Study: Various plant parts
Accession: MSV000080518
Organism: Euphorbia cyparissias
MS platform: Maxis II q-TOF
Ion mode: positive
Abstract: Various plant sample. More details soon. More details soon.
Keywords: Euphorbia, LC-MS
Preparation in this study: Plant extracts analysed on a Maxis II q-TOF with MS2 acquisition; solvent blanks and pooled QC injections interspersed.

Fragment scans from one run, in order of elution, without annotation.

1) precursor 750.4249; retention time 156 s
[109.1007,315]
[147.0828,86]
[155.1074,211]
[173.1161,201]
[227.1263,103]
[229.1431,1000]
[230.1467,104]
[241.1442,155]
[245.1392,104]
[255.1685,88]
[267.1588,96]
[347.2174,179]
[383.2395,327]
[423.2711,152]
[461.2834,87]
[503.3333,149]
[519.3339,131]
[750.4286,157]

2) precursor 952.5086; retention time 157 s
[91.0522,390]
[93.0680,373]
[95.0860,445]
[109.0680,360]
[109.1013,635]
[119.0845,660]
[131.0833,314]
[135.1169,580]
[137.0981,384]
[145.1024,549]
[147.1138,463]
[155.1067,530]
[159.1136,295]
[199.1419,387]
[229.1426,1000]
[255.1556,430]
[273.1875,339]
[952.5098,724]

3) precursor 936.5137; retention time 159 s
[81.0698,413]
[109.0638,346]
[109.1005,298]
[131.0878,433]
[133.1014,316]
[135.0799,291]
[135.1155,331]
[137.0972,400]
[145.1012,284]
[147.0805,304]
[151.0799,376]
[175.1135,285]
[229.1418,1000]
[230.1490,285]
[241.1395,316]
[273.1886,339]
[363.2155,359]
[936.5220,530]

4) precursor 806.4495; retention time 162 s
[79.0570,271]
[131.0850,286]
[153.1250,361]
[193.1205,592]
[211.1326,637]
[227.1317,680]
[241.1342,286]
[243.1606,295]
[267.1573,637]
[273.1781,611]
[283.1467,318]
[285.1653,1000]
[301.1597,538]
[347.2158,493]
[451.2702,331]
[557.3574,520]
[575.3590,288]
[806.4395,905]

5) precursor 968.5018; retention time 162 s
[95.0506,330]
[109.1013,634]
[111.0825,258]
[129.0685,328]
[131.0852,271]
[135.1149,249]
[145.1012,432]
[149.0909,275]
[151.1114,249]
[155.1062,499]
[163.1125,347]
[221.1325,286]
[223.1384,343]
[227.1273,599]
[229.1418,1000]
[269.1733,390]
[373.1843,263]
[551.3121,252]

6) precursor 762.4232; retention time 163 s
[93.0692,105]
[121.1015,266]
[133.1023,96]
[139.1109,154]
[147.1177,102]
[155.1060,107]
[229.1488,139]
[241.1430,1000]
[273.1873,184]
[347.2208,105]
[395.2419,258]
[407.2436,176]
[433.2644,135]
[435.2706,123]
[451.2709,112]
[515.3264,239]
[531.3251,176]
[762.4283,197]

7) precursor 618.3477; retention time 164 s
[83.0511,528]
[91.0556,641]
[95.0888,585]
[105.0677,516]
[107.0858,1000]
[109.0995,494]
[123.0441,547]
[125.0609,500]
[125.0970,856]
[129.0687,569]
[131.0889,638]
[145.1033,780]
[149.0948,946]
[160.0898,490]
[177.0983,494]
[213.1555,519]
[229.1476,531]
[299.1588,487]

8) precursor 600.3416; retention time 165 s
[95.0480,560]
[105.0715,904]
[107.0859,765]
[121.1019,465]
[125.0961,601]
[131.0879,757]
[133.1012,735]
[145.0664,456]
[145.1000,880]
[147.1176,593]
[159.0805,596]
[163.0771,606]
[163.1037,456]
[169.0905,443]
[171.0786,817]
[175.1111,492]
[199.1543,434]
[600.3396,1000]

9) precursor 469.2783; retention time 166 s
[85.0290,812]
[105.0714,472]
[109.0653,545]
[109.1069,1000]
[121.1003,611]
[127.0390,458]
[131.0851,591]
[137.0956,652]
[147.1205,614]
[153.0907,836]
[155.1078,431]
[159.1164,446]
[161.1002,544]
[183.1202,395]
[227.1261,413]
[229.1429,505]
[289.1782,553]
[451.3257,484]

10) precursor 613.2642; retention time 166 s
[77.0375,296]
[93.0685,312]
[105.0334,1000]
[107.0836,324]
[109.1000,376]
[119.0827,288]
[123.0777,296]
[131.0850,360]
[183.1121,290]
[187.1139,332]
[233.0831,491]
[265.1638,320]
[277.1570,300]
[293.1449,469]
[301.1779,427]
[311.1579,724]
[329.1714,600]
[431.2082,342]

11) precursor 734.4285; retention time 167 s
[109.1002,170]
[111.0837,154]
[119.0863,189]
[155.1021,183]
[173.1226,183]
[229.1451,1000]
[230.1453,208]
[245.1383,144]
[267.1577,161]
[273.1832,265]
[293.1512,151]
[365.2325,228]
[383.2389,175]
[395.2374,226]
[423.2737,215]
[503.3401,277]
[519.3369,187]
[520.3315,167]

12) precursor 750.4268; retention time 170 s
[107.0841,73]
[109.1007,191]
[119.0864,67]
[123.0797,69]
[155.1067,215]
[173.1152,133]
[227.1304,102]
[229.1429,1000]
[230.1464,69]
[241.1435,141]
[273.1810,119]
[383.2401,194]
[395.2443,86]
[423.2741,141]
[461.2903,66]
[503.3358,120]
[519.3262,101]
[750.4304,158]

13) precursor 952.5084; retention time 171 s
[93.0703,597]
[97.0639,637]
[107.0865,661]
[109.1034,685]
[119.0862,683]
[121.0999,484]
[131.0841,609]
[135.1163,810]
[145.1015,637]
[157.1039,451]
[159.1168,800]
[173.1199,476]
[175.1153,495]
[229.1412,1000]
[241.1447,654]
[273.1827,627]
[952.4965,542]
[952.5181,680]

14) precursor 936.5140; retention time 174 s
[95.0861,292]
[97.0667,357]
[105.0714,328]
[107.0848,354]
[109.0644,274]
[109.1034,343]
[119.0868,466]
[131.0878,270]
[135.0798,386]
[145.1022,376]
[151.0778,322]
[157.1005,361]
[229.1447,1000]
[241.1410,371]
[255.1690,381]
[267.1555,397]
[273.1830,397]
[936.5046,281]

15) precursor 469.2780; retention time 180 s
[81.0709,481]
[91.0400,457]
[93.0742,567]
[97.0294,1000]
[97.0662,465]
[109.1003,779]
[127.0396,456]
[135.0813,495]
[137.0969,567]
[145.0500,570]
[147.1162,654]
[189.1135,408]
[217.1241,378]
[229.1417,392]
[233.1590,550]
[365.2326,514]
[451.2871,378]
[469.2729,453]

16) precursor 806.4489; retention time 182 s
[133.0650,301]
[133.1001,305]
[135.1183,322]
[149.0979,373]
[157.0951,282]
[163.1109,348]
[173.1216,338]
[193.1236,761]
[211.1375,521]
[241.1500,353]
[267.1548,790]
[269.1740,318]
[283.1536,724]
[285.1692,1000]
[301.1690,478]
[439.2733,425]
[557.3571,264]
[806.4422,734]

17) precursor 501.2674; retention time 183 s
[91.0392,929]
[93.0734,575]
[95.0857,533]
[97.0291,683]
[107.0870,581]
[109.0647,1000]
[121.1004,734]
[123.0793,523]
[135.1153,594]
[137.0970,499]
[149.0954,805]
[153.0919,528]
[163.0574,477]
[165.1320,472]
[177.1131,728]
[229.1515,525]
[241.1512,554]
[483.3138,744]

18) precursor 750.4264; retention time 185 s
[109.1013,169]
[155.1054,131]
[173.1178,143]
[227.1272,98]
[229.1430,1000]
[230.1456,69]
[241.1443,141]
[255.1615,66]
[273.1829,154]
[347.2206,99]
[365.2333,72]
[383.2417,271]
[395.2420,128]
[423.2749,173]
[501.3178,80]
[503.3338,91]
[519.3330,127]
[750.4273,250]

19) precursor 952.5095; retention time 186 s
[91.0573,347]
[105.0701,279]
[109.0636,298]
[109.1006,593]
[117.0712,271]
[119.0864,267]
[121.1010,290]
[137.0940,340]
[145.1005,322]
[157.1027,308]
[159.1166,253]
[163.1148,340]
[175.1142,254]
[193.1218,334]
[229.1430,1000]
[267.1570,279]
[273.1809,348]
[952.5114,468]

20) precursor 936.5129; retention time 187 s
[79.0547,601]
[91.0546,936]
[97.0657,634]
[107.0468,598]
[107.0848,827]
[109.0639,737]
[119.0852,818]
[133.1027,708]
[135.1156,550]
[159.1163,721]
[227.1286,684]
[229.1447,1000]
[233.1575,562]
[241.1483,723]
[255.1659,691]
[273.1867,924]
[347.2254,583]
[936.5176,719]

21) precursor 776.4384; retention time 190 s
[81.0676,192]
[105.0696,166]
[109.1008,197]
[153.1273,135]
[227.1253,232]
[229.1419,217]
[241.1437,178]
[255.1592,1000]
[256.1622,156]
[267.1544,139]
[273.1846,236]
[365.2410,158]
[409.2549,286]
[421.2584,346]
[527.3306,185]
[529.3513,209]
[545.3483,239]
[776.4380,254]

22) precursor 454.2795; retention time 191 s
[93.0699,329]
[95.0858,259]
[107.0850,277]
[109.0644,314]
[109.1008,425]
[119.0847,243]
[123.0785,208]
[131.0825,285]
[145.1023,331]
[147.0887,293]
[147.1173,213]
[149.0965,231]
[159.1145,233]
[163.1139,244]
[165.0909,242]
[184.0751,209]
[437.3407,362]
[454.2758,1000]

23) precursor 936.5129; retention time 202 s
[91.0552,495]
[93.0688,492]
[95.0862,663]
[97.0653,803]
[97.1014,548]
[105.0686,661]
[109.0643,595]
[109.1026,966]
[119.0877,540]
[133.1014,669]
[145.1003,500]
[149.0969,528]
[171.1184,533]
[173.1158,585]
[229.1452,1000]
[255.1631,782]
[273.1846,854]
[289.1768,496]

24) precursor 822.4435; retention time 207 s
[105.0719,172]
[149.0950,175]
[155.1043,157]
[171.1159,168]
[175.1085,162]
[209.1164,197]
[227.1289,184]
[229.1469,205]
[241.1397,166]
[255.1595,184]
[267.1563,208]
[269.1715,281]
[273.1803,236]
[301.1612,1000]
[365.2360,169]
[455.2612,174]
[575.3560,259]
[822.4499,335]

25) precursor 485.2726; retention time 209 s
[91.0386,457]
[97.0290,333]
[97.0657,286]
[109.0650,281]
[109.1033,694]
[119.0870,287]
[127.0390,268]
[133.1012,399]
[137.0973,335]
[145.0490,432]
[163.1092,274]
[173.1374,273]
[209.1219,264]
[229.1456,535]
[241.1472,271]
[255.1626,362]
[449.3044,331]
[467.3169,1000]

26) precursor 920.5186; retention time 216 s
[81.0697,371]
[95.0841,387]
[107.0850,393]
[109.1009,454]
[119.0835,597]
[121.1003,344]
[135.0793,369]
[145.1005,393]
[173.1198,336]
[227.1270,411]
[229.1427,1000]
[233.1516,412]
[241.1407,706]
[267.1591,342]
[273.1839,749]
[307.1883,424]
[347.2191,461]
[920.5189,937]

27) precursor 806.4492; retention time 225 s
[95.0521,308]
[107.0857,322]
[123.0875,301]
[135.1179,359]
[137.0914,368]
[171.1161,290]
[211.1343,348]
[229.1450,551]
[267.1592,1000]
[269.1684,303]
[279.1634,368]
[283.1489,629]
[285.1740,942]
[347.2243,306]
[349.2409,353]
[382.2336,299]
[439.2704,330]
[575.3463,645]

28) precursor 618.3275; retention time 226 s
[105.0339,412]
[107.0865,189]
[159.0809,123]
[281.1534,219]
[285.1516,191]
[299.1670,210]
[301.1790,198]
[309.1491,362]
[327.1571,892]
[329.1737,230]
[345.1688,1000]
[346.1768,112]
[347.1840,132]
[363.1775,133]
[449.1960,120]
[467.2047,643]
[469.2205,532]
[485.2202,332]

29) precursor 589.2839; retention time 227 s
[83.0496,78]
[205.0844,114]
[207.1030,84]
[215.0713,80]
[233.0794,159]
[283.1683,189]
[284.1727,87]
[301.1779,213]
[302.1824,124]
[311.1644,233]
[312.1674,126]
[329.1733,341]
[330.1750,170]
[389.1948,242]
[390.1971,116]
[449.2180,1000]
[450.2196,644]
[451.2235,82]

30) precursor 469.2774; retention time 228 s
[83.0480,571]
[91.0403,567]
[91.0532,616]
[93.0691,569]
[95.0492,588]
[97.0296,533]
[105.0695,513]
[107.0853,642]
[109.0645,530]
[109.1010,539]
[119.0853,709]
[125.0960,495]
[133.1008,563]
[135.0797,584]
[145.0507,604]
[229.1440,1000]
[241.1426,723]
[273.1849,896]

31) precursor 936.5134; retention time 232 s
[81.0687,615]
[91.0544,573]
[95.0853,651]
[97.0281,559]
[105.0692,744]
[107.0842,689]
[109.1004,638]
[119.0874,543]
[121.1020,655]
[133.1026,671]
[155.1069,663]
[157.1006,593]
[173.1234,731]
[229.1449,973]
[241.1423,1000]
[255.1668,816]
[273.1822,858]
[936.5048,947]

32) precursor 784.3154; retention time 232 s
[105.0340,471]
[123.0802,196]
[175.0727,193]
[181.1232,1000]
[307.1270,271]
[315.1603,232]
[325.1451,350]
[339.1053,313]
[343.1485,438]
[375.1800,179]
[385.1731,296]
[403.1731,228]
[427.1236,283]
[445.1776,206]
[463.1927,389]
[523.2172,231]
[645.2462,354]
[784.3174,492]

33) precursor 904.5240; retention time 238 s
[95.0485,412]
[107.0864,582]
[109.0644,506]
[109.1019,414]
[119.0869,676]
[129.0710,403]
[133.1026,536]
[135.1181,463]
[145.0988,407]
[147.1161,423]
[227.1266,581]
[229.1440,1000]
[241.1439,687]
[273.1839,951]
[347.2251,552]
[365.2271,502]
[375.1925,540]
[376.1989,593]

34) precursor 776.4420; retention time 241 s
[135.1148,136]
[137.0978,88]
[153.1273,102]
[177.1280,88]
[181.1211,195]
[229.1449,131]
[241.1469,142]
[255.1593,1000]
[269.1743,122]
[273.1871,191]
[307.1866,81]
[347.2176,141]
[421.2583,144]
[447.2877,94]
[449.2892,270]
[527.3356,121]
[529.3508,259]
[545.3489,126]

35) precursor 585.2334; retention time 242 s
[83.0482,687]
[95.0506,1000]
[105.0345,821]
[107.0873,931]
[109.1035,845]
[117.0689,535]
[121.1011,792]
[124.0396,628]
[125.0966,762]
[133.0988,615]
[135.0807,556]
[145.0976,759]
[157.0996,931]
[159.1217,901]
[279.0861,481]
[279.1382,481]
[287.1674,631]
[297.1542,607]

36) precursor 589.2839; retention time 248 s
[105.0340,1000]
[106.0363,224]
[187.0744,122]
[205.0858,118]
[215.0700,93]
[283.1696,214]
[293.1528,131]
[301.1796,112]
[311.1630,316]
[312.1693,114]
[327.1219,267]
[328.1247,132]
[329.1749,149]
[330.1802,115]
[371.1872,142]
[387.1457,106]
[553.2440,437]
[554.2454,391]

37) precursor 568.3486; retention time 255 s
[81.0695,300]
[93.0693,206]
[95.0494,225]
[105.0696,319]
[107.0856,221]
[109.0648,191]
[109.1014,224]
[119.0865,253]
[121.0997,267]
[129.0703,191]
[131.0843,335]
[133.0995,202]
[143.0876,235]
[145.1012,219]
[149.0954,236]
[157.1030,261]
[159.1169,216]
[568.3479,1000]

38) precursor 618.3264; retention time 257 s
[105.0330,129]
[107.0834,107]
[161.0974,132]
[179.1074,101]
[205.1222,106]
[241.1497,84]
[269.1510,122]
[283.1699,331]
[287.1726,144]
[301.1797,403]
[311.1605,375]
[329.1744,596]
[347.1855,1000]
[451.2129,173]
[451.2491,86]
[469.2215,881]
[469.2830,119]
[470.2176,120]

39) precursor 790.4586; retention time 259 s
[109.1011,688]
[119.0863,882]
[125.0975,465]
[135.0792,456]
[135.1181,465]
[137.0939,727]
[157.1050,511]
[159.1166,541]
[171.1056,669]
[227.1326,721]
[229.1504,1000]
[267.1575,560]
[269.1715,653]
[273.1797,743]
[283.1524,727]
[463.3091,470]
[543.3771,579]
[790.4512,825]

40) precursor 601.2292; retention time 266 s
[79.0536,290]
[105.0329,750]
[109.0650,431]
[119.0914,394]
[124.0390,1000]
[175.0754,319]
[219.1048,303]
[229.1311,408]
[229.1419,449]
[241.1432,562]
[253.1647,357]
[279.1736,358]
[281.1528,610]
[299.1671,275]
[309.1542,373]
[327.1550,631]
[345.1713,757]
[449.1862,368]

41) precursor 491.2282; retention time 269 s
[95.0854,307]
[107.0862,392]
[109.1005,532]
[121.1046,387]
[133.1031,311]
[135.1143,241]
[147.1157,407]
[163.1524,247]
[189.1633,291]
[193.1211,1000]
[339.2555,252]
[421.3511,277]
[439.3617,350]
[455.3106,290]
[456.3508,409]
[457.3326,623]
[473.3268,370]
[473.3617,719]

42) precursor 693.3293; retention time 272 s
[105.0336,812]
[106.0370,209]
[267.1745,243]
[277.1570,492]
[278.1615,198]
[295.1689,1000]
[296.1721,358]
[313.1799,327]
[314.1851,193]
[337.1778,224]
[355.1894,445]
[373.2010,165]
[417.2066,166]
[477.2252,207]
[478.2300,167]
[519.2433,170]
[537.2487,520]
[538.2509,491]

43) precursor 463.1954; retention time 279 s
[85.0277,60]
[109.0993,68]
[162.1360,60]
[173.0934,80]
[213.1254,55]
[269.1552,104]
[287.0548,1000]
[287.0913,60]
[288.0551,101]
[297.1486,70]
[411.2819,74]
[427.2806,114]
[428.2968,53]
[429.2972,287]
[444.2813,67]
[445.2929,86]
[447.3052,73]
[463.1942,143]

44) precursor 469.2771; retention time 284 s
[81.0695,539]
[91.0399,736]
[93.0709,490]
[107.0853,770]
[109.1010,996]
[117.0678,645]
[119.0846,643]
[121.1009,544]
[125.0961,536]
[129.0616,651]
[137.0958,558]
[145.0528,734]
[145.1001,697]
[171.1165,512]
[221.1529,536]
[229.1397,680]
[241.1415,490]
[451.3180,1000]

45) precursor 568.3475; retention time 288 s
[95.0510,321]
[105.0692,373]
[107.0838,208]
[109.1011,1000]
[111.0438,174]
[117.0688,178]
[119.0885,424]
[121.0999,205]
[123.1175,169]
[125.0961,211]
[129.0695,252]
[131.0855,426]
[133.1008,265]
[135.0799,220]
[142.0788,178]
[145.1005,463]
[157.1002,201]
[568.3502,725]

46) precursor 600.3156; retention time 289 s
[105.0331,207]
[107.0859,258]
[124.0432,556]
[137.0582,168]
[175.0768,221]
[189.0889,150]
[251.1786,147]
[269.1879,161]
[279.1742,300]
[281.1519,390]
[291.1365,319]
[297.1842,344]
[299.1649,501]
[309.1484,743]
[327.1581,1000]
[345.1676,601]
[449.1941,793]
[467.2029,243]

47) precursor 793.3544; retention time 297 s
[71.0260,169]
[81.0359,183]
[107.0477,215]
[108.0896,164]
[122.1098,177]
[135.0811,202]
[148.1308,167]
[171.0982,159]
[172.0721,180]
[188.1553,169]
[227.1289,175]
[239.1728,164]
[265.1564,164]
[267.1573,277]
[371.2495,161]
[390.2902,159]
[458.3871,253]
[793.3593,1000]

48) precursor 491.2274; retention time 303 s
[109.1023,89]
[121.1020,46]
[161.1330,74]
[165.1284,57]
[191.1440,42]
[193.1228,52]
[249.1856,58]
[397.3140,62]
[403.3371,43]
[421.3488,146]
[439.3578,278]
[440.3587,92]
[455.3529,135]
[456.3582,60]
[457.3693,1000]
[473.3635,429]
[474.3690,144]
[491.2314,51]

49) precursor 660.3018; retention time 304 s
[83.0487,485]
[193.0913,118]
[207.1031,119]
[269.1573,251]
[281.1583,137]
[297.1519,430]
[299.1567,143]
[301.1688,129]
[313.1541,139]
[315.1579,556]
[325.1426,501]
[333.1695,154]
[343.1535,416]
[375.1820,1000]
[376.1874,207]
[385.1662,259]
[403.1731,402]
[660.3041,581]

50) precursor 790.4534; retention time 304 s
[83.0482,200]
[109.0994,295]
[121.1024,216]
[123.0816,321]
[149.0990,204]
[153.0911,302]
[157.1066,199]
[159.1173,355]
[181.1017,299]
[209.1172,238]
[227.1282,460]
[245.1334,207]
[275.2041,385]
[291.1951,306]
[301.1669,1000]
[309.2083,241]
[333.2437,387]
[559.3625,231]

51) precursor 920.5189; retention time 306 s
[93.0708,462]
[119.0863,521]
[121.1006,364]
[131.0871,403]
[133.1017,316]
[137.0971,412]
[145.1011,457]
[157.1011,310]
[159.1178,421]
[227.1289,405]
[229.1450,568]
[241.1452,432]
[255.1665,355]
[269.1761,306]
[273.1852,568]
[291.1978,326]
[347.2232,321]
[920.5224,1000]

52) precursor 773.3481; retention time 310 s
[101.0737,61]
[133.1050,63]
[139.1078,74]
[153.0936,71]
[155.1093,63]
[163.1173,59]
[163.1268,106]
[163.1314,75]
[169.1239,117]
[211.1313,64]
[211.1382,101]
[211.1520,95]
[269.1751,122]
[285.1654,110]
[349.2442,70]
[543.3699,120]
[543.3874,119]
[773.3503,1000]

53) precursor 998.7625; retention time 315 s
[165.1237,23]
[165.1295,29]
[421.3474,39]
[439.3661,36]
[457.3703,1000]
[457.4350,65]
[458.3751,186]
[508.4026,260]
[509.4008,47]

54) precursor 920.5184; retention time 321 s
[81.0708,469]
[91.0539,433]
[93.0699,485]
[95.0866,447]
[107.0859,529]
[109.1017,535]
[119.0863,500]
[121.1009,628]
[131.0863,454]
[145.1030,627]
[155.1074,422]
[157.1019,524]
[229.1456,833]
[241.1446,1000]
[255.1622,510]
[273.1839,545]
[347.2260,536]
[920.5237,840]

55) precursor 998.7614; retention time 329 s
[181.1229,25]
[201.1626,20]
[207.1381,26]
[269.2235,23]
[305.2482,24]
[397.3089,58]
[439.3564,26]
[457.3701,1000]
[458.3748,184]
[491.3727,22]
[508.4011,246]
[509.4056,38]

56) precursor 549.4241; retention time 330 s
[107.0869,128]
[109.0798,52]
[109.1006,61]
[111.0841,49]
[119.0876,72]
[125.0936,83]
[133.1046,88]
[135.0790,52]
[145.1028,109]
[165.1397,97]
[189.0923,52]
[197.1156,50]
[229.1454,94]
[291.2030,56]
[301.2167,50]
[457.3651,50]
[515.3848,59]
[549.4255,1000]

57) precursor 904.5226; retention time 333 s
[81.0714,591]
[93.0709,905]
[95.0865,714]
[97.0649,722]
[107.0849,628]
[109.0663,816]
[109.1022,588]
[117.0710,949]
[123.0808,618]
[125.0963,574]
[147.1161,763]
[189.1204,675]
[227.1282,663]
[229.1434,985]
[269.1804,717]
[273.1859,1000]
[275.2052,567]
[347.2197,673]

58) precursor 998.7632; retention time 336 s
[165.1286,26]
[305.2498,20]
[421.3480,28]
[439.3598,27]
[457.3708,1000]
[458.3726,221]
[508.4014,294]
[509.4039,53]

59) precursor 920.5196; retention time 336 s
[93.0697,821]
[105.0705,644]
[107.0863,762]
[109.1010,585]
[119.0868,804]
[121.1004,687]
[131.0861,733]
[145.0994,629]
[147.1177,657]
[157.1021,726]
[159.1172,632]
[171.1141,656]
[229.1462,720]
[241.1449,875]
[269.1763,691]
[273.1843,844]
[275.2014,610]
[920.5176,1000]

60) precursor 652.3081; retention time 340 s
[105.0338,1000]
[159.0844,132]
[163.0761,132]
[189.0905,262]
[201.1303,150]
[213.1265,125]
[223.1484,138]
[231.1058,150]
[253.1577,132]
[267.1765,164]
[285.1842,204]
[295.1691,263]
[313.1814,659]
[331.1895,181]
[373.2007,296]
[391.2155,511]
[495.2419,350]
[617.2771,234]
